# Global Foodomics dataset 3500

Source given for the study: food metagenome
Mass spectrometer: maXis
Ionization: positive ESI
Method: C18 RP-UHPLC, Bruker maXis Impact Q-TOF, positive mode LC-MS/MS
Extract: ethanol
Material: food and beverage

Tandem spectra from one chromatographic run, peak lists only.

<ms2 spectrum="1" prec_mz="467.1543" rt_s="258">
<mz>119.085 129.050 136.062 147.045 147.119 148.051 165.057 178.086 184.072 309.099 464.263 465.176 465.232</mz>
<i>5 4 10 100 5 9 4 4 11 8 7 6 5</i>
</ms2>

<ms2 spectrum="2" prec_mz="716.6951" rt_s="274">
<mz>184.074 199.109 213.087 227.103 229.118 243.110 263.089 296.197 326.172 360.141 361.142 455.214 526.252 597.290</mz>
<i>86 23 38 42 39 25 26 20 32 100 23 31 21 45</i>
</ms2>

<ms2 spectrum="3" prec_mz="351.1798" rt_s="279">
<mz>81.035 93.070 109.068 119.038 136.062 137.067 351.178</mz>
<i>6 5 5 5 100 13 14</i>
</ms2>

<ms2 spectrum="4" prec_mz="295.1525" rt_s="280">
<mz>125.022 193.118 235.130 295.153</mz>
<i>3 10 11 100</i>
</ms2>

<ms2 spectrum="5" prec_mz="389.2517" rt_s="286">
<mz>91.054 117.069 131.083 133.099 135.121 387.236 389.252</mz>
<i>10 6 12 7 5 11 100</i>
</ms2>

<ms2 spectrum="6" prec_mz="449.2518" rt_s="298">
<mz>321.170 322.174 323.145 347.220 348.225 371.224 389.229 447.235 449.252</mz>
<i>5 2 7 40 8 6 12 6 100</i>
</ms2>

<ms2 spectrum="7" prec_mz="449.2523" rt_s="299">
<mz>321.172 323.150 337.160 347.220 348.224 371.224 389.231 391.247 392.279 434.292 447.236 449.250</mz>
<i>5 5 4 28 10 5 11 5 4 4 11 100</i>
</ms2>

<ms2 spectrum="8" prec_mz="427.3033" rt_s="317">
<mz>119.085 131.085 151.112 153.051 171.120 253.141 255.157 283.151 337.163 351.184 407.243 424.273 425.282 427.305</mz>
<i>4 4 4 4 4 4 14 9 5 12 4 15 16 100</i>
</ms2>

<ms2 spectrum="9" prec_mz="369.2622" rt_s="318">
<mz>93.072 117.067 121.104 147.114 161.099 201.141 367.210 367.248 369.261</mz>
<i>3 3 3 3 4 3 4 10 100</i>
</ms2>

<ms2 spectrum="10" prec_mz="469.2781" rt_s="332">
<mz>125.021 165.054 182.056 195.064 196.068 214.046 235.130 295.152 351.179 379.173 381.190 407.206 467.263 469.279</mz>
<i>15 14 54 100 16 24 18 57 16 21 35 25 32 27</i>
</ms2>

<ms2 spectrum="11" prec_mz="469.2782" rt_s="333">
<mz>125.022 165.053 182.055 195.064 196.070 214.046 295.153 351.178 379.173 381.188 382.192 407.206 467.262 469.276</mz>
<i>17 19 56 100 21 23 46 21 16 67 21 80 43 25</i>
</ms2>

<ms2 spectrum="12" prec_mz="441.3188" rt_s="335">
<mz>121.099 131.085 133.103 151.115 187.110 195.139 243.127 276.195 347.190 378.269 379.282 438.292 439.302 441.319</mz>
<i>5 6 6 5 4 5 4 11 6 5 16 46 100 67</i>
</ms2>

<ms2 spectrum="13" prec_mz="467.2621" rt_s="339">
<mz>182.056 195.064 295.155 321.134 363.253 364.258 381.189 382.193 387.251 391.172 393.192 405.261 465.283 467.266</mz>
<i>5 7 6 5 23 5 48 5 7 5 7 14 100 12</i>
</ms2>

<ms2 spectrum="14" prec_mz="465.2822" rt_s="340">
<mz>125.022 195.064 221.078 293.139 295.154 321.132 363.250 379.175 381.188 391.176 393.189 405.261 406.266 465.282</mz>
<i>3 8 4 5 5 4 13 4 7 5 14 40 12 100</i>
</ms2>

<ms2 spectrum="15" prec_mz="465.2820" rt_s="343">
<mz>125.021 182.055 195.063 221.079 293.136 321.133 321.164 363.251 364.255 377.160 387.250 393.190 405.261 465.283</mz>
<i>3 2 4 2 9 2 2 31 8 3 6 3 4 100</i>
</ms2>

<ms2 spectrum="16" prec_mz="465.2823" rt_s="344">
<mz>182.055 195.063 221.080 263.125 293.138 294.142 363.252 364.256 377.157 387.251 393.190 405.260 406.266 465.283</mz>
<i>3 4 3 3 20 4 27 5 5 4 4 12 3 100</i>
</ms2>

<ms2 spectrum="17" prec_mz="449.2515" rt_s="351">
<mz>319.151 320.155 321.130 323.147 345.203 347.217 349.235 363.178 369.201 387.213 389.230 391.243 447.237 449.249</mz>
<i>42 9 10 9 31 8 6 11 6 11 9 12 100 49</i>
</ms2>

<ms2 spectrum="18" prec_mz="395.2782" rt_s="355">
<mz>81.034 105.070 119.087 121.065 131.087 133.102 135.084 145.101 151.114 253.140 317.247 333.242 393.262 395.277</mz>
<i>4 3 3 3 3 4 3 4 3 5 6 17 100 24</i>
</ms2>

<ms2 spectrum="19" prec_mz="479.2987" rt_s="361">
<mz>125.023 221.080 293.133 295.154 377.268 378.271 379.210 401.269 419.278 420.283 421.280 435.273 477.277 479.299</mz>
<i>2 3 2 2 12 4 2 2 36 10 2 2 2 100</i>
</ms2>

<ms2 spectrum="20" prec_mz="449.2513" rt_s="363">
<mz>195.064 263.128 321.169 323.147 324.150 347.224 349.235 351.178 363.179 377.194 389.230 390.233 447.236 449.252</mz>
<i>5 7 20 38 6 7 5 16 13 6 24 6 5 100</i>
</ms2>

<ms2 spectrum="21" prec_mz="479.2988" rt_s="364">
<mz>293.138 351.178 377.267 378.269 379.207 393.187 395.203 401.268 402.271 419.278 420.281 433.260 435.271 479.299</mz>
<i>2 1 25 7 1 1 1 5 1 15 5 1 2 100</i>
</ms2>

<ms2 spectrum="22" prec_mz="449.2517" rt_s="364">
<mz>295.152 321.168 322.171 323.148 324.150 347.221 348.223 363.182 371.221 377.194 389.230 390.234 391.243 449.252</mz>
<i>3 37 7 26 4 20 3 4 8 6 8 3 4 100</i>
</ms2>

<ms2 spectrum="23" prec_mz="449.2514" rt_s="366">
<mz>195.064 263.128 321.168 322.171 323.147 324.150 347.220 348.224 371.220 372.221 377.192 389.230 391.246 449.252</mz>
<i>3 3 23 4 60 11 20 5 8 3 3 8 5 100</i>
</ms2>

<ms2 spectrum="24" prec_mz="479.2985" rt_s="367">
<mz>125.021 293.139 377.266 378.271 379.210 395.206 401.267 402.272 419.278 420.280 421.293 422.297 435.272 479.299</mz>
<i>1 2 25 7 2 1 6 1 10 3 9 2 2 100</i>
</ms2>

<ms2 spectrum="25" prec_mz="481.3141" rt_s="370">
<mz>295.153 377.267 378.270 379.283 380.286 401.267 403.283 404.286 419.277 421.293 422.297 437.287 479.299 481.314</mz>
<i>1 7 2 7 2 1 5 2 1 16 4 2 22 100</i>
</ms2>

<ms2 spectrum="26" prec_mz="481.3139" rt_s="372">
<mz>295.153 377.267 379.283 380.286 381.227 395.207 403.282 404.286 421.294 422.298 423.301 437.289 479.299 481.314</mz>
<i>2 2 6 2 1 1 4 1 23 6 1 2 9 100</i>
</ms2>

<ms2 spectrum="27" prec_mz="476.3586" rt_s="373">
<mz>147.117 165.069 174.073 193.122 195.138 196.143 211.134 235.169 249.145 295.155 317.249 379.283 403.280 421.294</mz>
<i>5 7 5 13 100 14 12 11 7 4 9 18 10 11</i>
</ms2>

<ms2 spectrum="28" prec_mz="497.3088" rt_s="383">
<mz>123.043 182.057 195.064 214.043 237.148 295.153 349.203 407.205 408.206 409.222 410.226 435.273 495.294 497.308</mz>
<i>13 21 43 13 11 23 11 31 11 100 25 37 18 34</i>
</ms2>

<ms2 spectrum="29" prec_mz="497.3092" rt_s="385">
<mz>125.022 165.052 182.055 195.063 214.046 237.147 295.153 407.205 409.220 410.224 435.272 436.276 479.298 497.309</mz>
<i>6 6 22 26 7 5 22 8 100 24 19 6 6 20</i>
</ms2>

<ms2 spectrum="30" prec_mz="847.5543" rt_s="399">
<mz>431.241 432.244 433.256 434.261 435.273 436.276 437.281</mz>
<i>4 2 10 3 100 28 5</i>
</ms2>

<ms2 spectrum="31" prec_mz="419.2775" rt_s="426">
<mz>247.097 265.109 289.113 307.123 314.216 315.230 316.233 317.246 357.234 359.258 389.199 416.250 417.262 419.277</mz>
<i>3 3 4 4 6 11 3 3 4 11 3 20 100 98</i>
</ms2>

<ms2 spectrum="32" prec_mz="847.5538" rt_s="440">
<mz>182.056 195.064 214.046 266.150 295.152 307.152 308.156 347.184 348.188 417.262 418.267 435.272 436.275 437.280</mz>
<i>18 10 9 15 15 62 12 37 8 29 15 100 28 5</i>
</ms2>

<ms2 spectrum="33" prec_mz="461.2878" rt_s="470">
<mz>95.086 131.087 145.104 197.119 359.258 375.222 399.251 400.252 401.267 402.269 403.283 405.299 459.270 461.286</mz>
<i>2 1 1 2 1 1 12 3 37 11 6 1 2 100</i>
</ms2>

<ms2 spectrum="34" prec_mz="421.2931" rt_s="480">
<mz>138.092 317.245 342.281 361.272 419.272 421.293</mz>
<i>5 5 6 20 9 100</i>
</ms2>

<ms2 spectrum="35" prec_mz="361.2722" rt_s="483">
<mz>95.088 98.977 102.969 109.097 116.986 168.116 177.123 186.127 189.123 198.128 199.132 200.126 335.227 361.272</mz>
<i>3 24 3 2 4 8 7 2 14 17 3 3 2 100</i>
</ms2>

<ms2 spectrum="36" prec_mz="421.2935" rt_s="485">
<mz>98.977 116.988 135.118 319.266 335.223 359.224 361.270 363.213 377.238 419.278 421.292</mz>
<i>13 4 5 6 7 5 6 4 18 6 100</i>
</ms2>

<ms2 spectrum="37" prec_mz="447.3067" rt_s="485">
<mz>98.985 155.012 183.043 387.290 445.297 447.309</mz>
<i>4 13 9 3 4 100</i>
</ms2>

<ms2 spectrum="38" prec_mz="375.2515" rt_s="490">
<mz>81.071 98.977 113.061 116.989 125.021 158.999 176.114 331.194 332.203 349.207 375.250</mz>
<i>2 5 4 2 2 2 2 3 2 3 100</i>
</ms2>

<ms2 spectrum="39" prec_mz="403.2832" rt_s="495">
<mz>95.085 121.101 131.086 136.078 147.118 401.264 403.282</mz>
<i>5 6 5 5 6 16 100</i>
</ms2>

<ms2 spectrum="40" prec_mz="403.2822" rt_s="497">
<mz>107.087 124.080 125.022 126.093 133.101 135.121 140.109 147.112 149.131 273.257 358.312 359.314 401.267 403.283</mz>
<i>5 5 5 9 9 5 12 6 9 13 30 8 100 36</i>
</ms2>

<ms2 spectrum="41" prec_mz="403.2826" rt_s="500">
<mz>98.977 135.118 188.109 358.313 401.265 403.282</mz>
<i>5 2 2 2 11 100</i>
</ms2>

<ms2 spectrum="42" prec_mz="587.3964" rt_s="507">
<mz>113.060 188.114 197.121 209.121 218.125 219.128 333.215 357.210 375.221 398.259 398.760 399.223 399.260 417.231</mz>
<i>13 10 8 100 83 6 5 13 27 65 43 8 12 11</i>
</ms2>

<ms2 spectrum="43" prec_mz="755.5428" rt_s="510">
<mz>377.267 378.272 401.267 402.270 403.274 405.299</mz>
<i>39 9 100 26 4 9</i>
</ms2>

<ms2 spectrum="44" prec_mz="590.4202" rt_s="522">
<mz>189.124 198.129 210.128 219.133 321.280 359.226 360.230 377.237 378.240 400.274 400.776 401.236 401.277 419.247</mz>
<i>8 15 100 45 19 48 15 36 11 84 60 16 18 11</i>
</ms2>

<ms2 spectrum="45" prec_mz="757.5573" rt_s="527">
<mz>125.020 184.074 377.267 378.269 379.275 399.251 400.256 401.267 403.283 404.286 405.299 406.301</mz>
<i>3 5 100 26 3 3 3 3 60 19 24 5</i>
</ms2>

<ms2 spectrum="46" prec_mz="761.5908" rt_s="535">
<mz>381.298 382.303 403.283 404.288 405.291</mz>
<i>12 2 100 30 4</i>
</ms2>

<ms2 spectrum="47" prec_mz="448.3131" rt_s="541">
<mz>387.286 445.296 448.309</mz>
<i>37 15 100</i>
</ms2>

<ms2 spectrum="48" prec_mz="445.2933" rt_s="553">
<mz>385.267 445.293</mz>
<i>14 100</i>
</ms2>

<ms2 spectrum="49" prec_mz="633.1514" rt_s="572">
<mz>223.064 225.061 301.060 356.051 357.073 358.078 373.103 633.150</mz>
<i>4 4 4 4 9 4 5 100</i>
</ms2>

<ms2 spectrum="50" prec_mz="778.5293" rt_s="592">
<mz>146.982 184.074 185.077 573.490 574.490 595.468 596.471 597.486 719.460 720.463 721.472 778.535</mz>
<i>16 100 3 5 2 12 7 4 10 6 3 15</i>
</ms2>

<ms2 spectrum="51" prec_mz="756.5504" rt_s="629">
<mz>125.000 125.021 182.056 184.074 185.079 195.064 214.047 266.151 319.190 347.183 348.187 435.273 653.513 756.552</mz>
<i>3 3 19 100 4 20 9 5 3 26 5 4 3 11</i>
</ms2>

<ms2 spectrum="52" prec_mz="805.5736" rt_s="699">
<mz>203.056 226.951 339.290 365.101 501.331 502.342 523.325 524.329 525.336 639.495 640.499 805.580</mz>
<i>1 1 2 1 1 1 23 5 2 2 1 100</i>
</ms2>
